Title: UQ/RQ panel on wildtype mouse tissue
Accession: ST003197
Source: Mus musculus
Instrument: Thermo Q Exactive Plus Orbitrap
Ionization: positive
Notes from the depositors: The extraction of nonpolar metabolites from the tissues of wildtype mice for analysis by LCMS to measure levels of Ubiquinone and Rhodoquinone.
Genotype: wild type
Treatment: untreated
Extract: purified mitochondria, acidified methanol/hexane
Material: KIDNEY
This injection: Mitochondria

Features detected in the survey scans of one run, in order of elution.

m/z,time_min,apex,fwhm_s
891.486,11.19,3.7e4,2
739.526,11.20,4.7e4,4
826.497,11.20,4.0e4,3
855.566,11.20,5.6e4,3
868.493,11.20,5.2e4,8
965.491,11.20,4.4e4,5
824.463,11.20,3.5e4,3
860.528,11.21,1.1e5,2
852.558,11.21,6.6e4,4
907.604,11.21,6.4e4,3
868.497,11.21,5.6e4,4
875.513,11.21,3.8e4,3
908.512,11.21,8.2e4,6
857.510,11.21,4.2e4,2
874.494,11.21,5.2e4,1
731.561,11.21,4.2e4,2
861.550,11.22,8.7e4,18
853.548,11.22,4.1e4,3
867.484,11.22,4.5e4,2
802.546,11.23,3.6e4,2
820.026,11.23,8.6e4,12
722.504,11.23,8.3e4,22
867.469,11.23,5.9e4,2
856.498,11.23,5.1e4,1
822.613,11.23,5.4e4,1
949.515,11.23,5.1e4,9
869.545,11.23,4.4e4,3
899.515,11.23,3.6e4,1
907.631,11.24,6.9e4,1
800.550,11.24,5.4e4,5
839.559,11.24,5.2e4,2
822.593,11.24,4.2e4,2
874.516,11.24,5.0e4,1
890.473,11.24,4.7e4,1
870.549,11.25,3.8e4,2
803.537,11.25,3.4e4,1
862.532,11.25,7.0e4,2
802.533,11.25,4.2e4,3
890.582,11.26,4.5e4,2
881.528,11.26,6.8e4,1
874.499,11.26,3.9e4,1
871.560,11.26,4.6e4,12
921.501,11.26,3.6e4,4
855.572,11.26,7.2e4,4
706.529,11.26,6.3e4,1
890.485,11.27,4.7e4,2
858.487,11.27,9.8e4,11
852.542,11.27,6.9e4,1
771.561,11.27,4.8e4,6
944.498,11.27,4.0e4,2
798.528,11.27,5.8e4,3
822.613,11.27,5.2e4,1
827.545,11.27,3.7e4,3
861.542,11.27,9.2e4,1
867.480,11.27,5.6e4,1
950.525,11.27,5.3e4,11
977.432,11.27,3.7e4,11
858.507,11.28,9.1e4,1
826.502,11.28,3.9e4,1
874.498,11.28,4.0e4,1
832.252,11.29,4.8e4,2
842.501,11.29,3.7e4,1
706.556,11.29,4.5e4,2
863.566,11.29,5.9e4,15
857.520,11.29,5.1e4,4
803.541,11.29,4.6e4,1
891.488,11.29,4.2e4,8
890.473,11.29,3.9e4,1
856.501,11.29,5.0e4,2
822.595,11.29,4.5e4,2
844.504,11.29,3.5e4,1
851.477,11.30,6.7e4,9
852.549,11.30,6.5e4,1
898.504,11.30,4.6e4,7
940.462,11.30,3.7e4,8
880.590,11.30,1.2e5,28
874.508,11.30,4.8e4,5
663.455,11.30,3.5e4,12
927.755,11.30,7.3e4,5
803.533,11.30,3.5e4,1
899.509,11.30,3.7e4,4
882.501,11.31,1.5e5,3
934.540,11.31,6.7e4,17
881.539,11.31,6.5e4,1
913.593,11.31,6.4e4,3
729.558,11.31,4.1e4,18
835.519,11.31,4.9e4,4
802.531,11.31,3.5e4,1
771.561,11.31,5.1e4,2
932.519,11.31,3.5e4,1
804.050,11.31,3.5e4,10
839.546,11.31,5.0e4,2
907.603,11.32,5.6e4,3
926.532,11.32,4.6e4,2
914.448,11.32,4.4e4,1
927.760,11.32,6.6e4,2
852.543,11.32,6.3e4,2
868.482,11.32,5.5e4,3
802.543,11.33,3.8e4,4
798.535,11.33,4.4e4,3
890.477,11.33,4.5e4,1
882.486,11.33,1.5e5,3
907.630,11.33,6.4e4,2
834.512,11.34,6.0e4,1
803.541,11.34,3.9e4,2
867.484,11.34,5.3e4,3
918.523,11.34,3.5e4,1
899.504,11.35,3.6e4,2
882.500,11.35,1.6e5,3
884.524,11.35,8.8e4,2
799.541,11.35,4.1e4,2
862.527,11.35,7.9e4,4
914.462,11.35,4.6e4,8
822.596,11.35,4.1e4,1
903.579,11.35,7.6e4,1
868.492,11.35,6.2e4,2
718.522,11.35,5.4e4,1
896.506,11.35,3.6e4,1
722.506,11.36,6.8e4,8
802.536,11.36,3.8e4,2
822.615,11.36,5.5e4,2
907.602,11.36,6.4e4,3
931.578,11.37,3.7e4,3
839.561,11.37,5.0e4,4
792.888,11.37,1.2e5,2
881.532,11.37,8.3e4,1
927.748,11.37,7.0e4,3
949.520,11.37,5.8e4,9
886.549,11.37,5.4e4,2
798.546,11.37,3.9e4,1
960.505,11.37,3.7e4,13
926.545,11.38,4.1e4,5
862.527,11.38,7.9e4,1
822.617,11.38,5.1e4,1
898.498,11.38,4.6e4,2
856.557,11.38,5.3e4,2
827.537,11.38,3.6e4,2
835.597,11.38,5.5e4,1
826.499,11.38,3.6e4,2
924.727,11.39,6.3e4,1
839.548,11.39,5.2e4,2
896.490,11.39,3.5e4,2
880.550,11.39,1.5e5,7
891.488,11.39,4.2e4,2
852.541,11.39,8.4e4,3
935.534,11.40,3.6e4,1
863.548,11.40,6.0e4,7
822.595,11.40,4.5e4,2
789.630,11.40,3.7e4,1
731.561,11.40,4.5e4,12
718.523,11.41,4.8e4,1
706.546,11.41,4.5e4,2
871.552,11.41,3.5e4,1
944.500,11.41,4.3e4,10
884.507,11.41,1.0e5,8
820.031,11.41,6.4e4,1
931.580,11.41,3.8e4,1
977.419,11.41,4.1e4,1
802.539,11.41,3.9e4,1
975.421,11.41,3.6e4,4
839.543,11.41,4.7e4,1
879.573,11.42,5.8e4,2
886.550,11.42,5.7e4,2
792.889,11.42,1.1e5,3
862.526,11.42,7.6e4,3
718.529,11.43,5.0e4,7
890.589,11.43,3.9e4,6
822.618,11.43,5.8e4,2
890.456,11.43,4.3e4,1
800.534,11.43,3.8e4,1
891.480,11.43,4.7e4,2
871.558,11.43,4.2e4,3
935.544,11.43,3.8e4,3
729.550,11.43,3.5e4,3
884.524,11.44,1.0e5,1
789.510,11.44,6.6e4,3
869.493,11.44,3.8e4,1
881.540,11.44,9.6e4,7
706.541,11.44,4.1e4,2
851.485,11.44,3.9e4,2
729.557,11.44,3.5e4,3
926.528,11.45,4.1e4,1
932.519,11.45,3.4e4,3
874.522,11.45,4.6e4,2
862.517,11.45,7.8e4,1
792.890,11.46,1.1e5,3
884.513,11.46,1.1e5,2
722.501,11.46,5.4e4,2
949.520,11.46,5.9e4,6
926.545,11.46,4.1e4,4
863.564,11.47,5.8e4,1
857.529,11.47,5.2e4,7
898.506,11.47,4.1e4,2
800.544,11.47,4.1e4,1
822.598,11.47,5.3e4,2
773.523,11.48,5.5e4,1
839.552,11.49,5.2e4,5
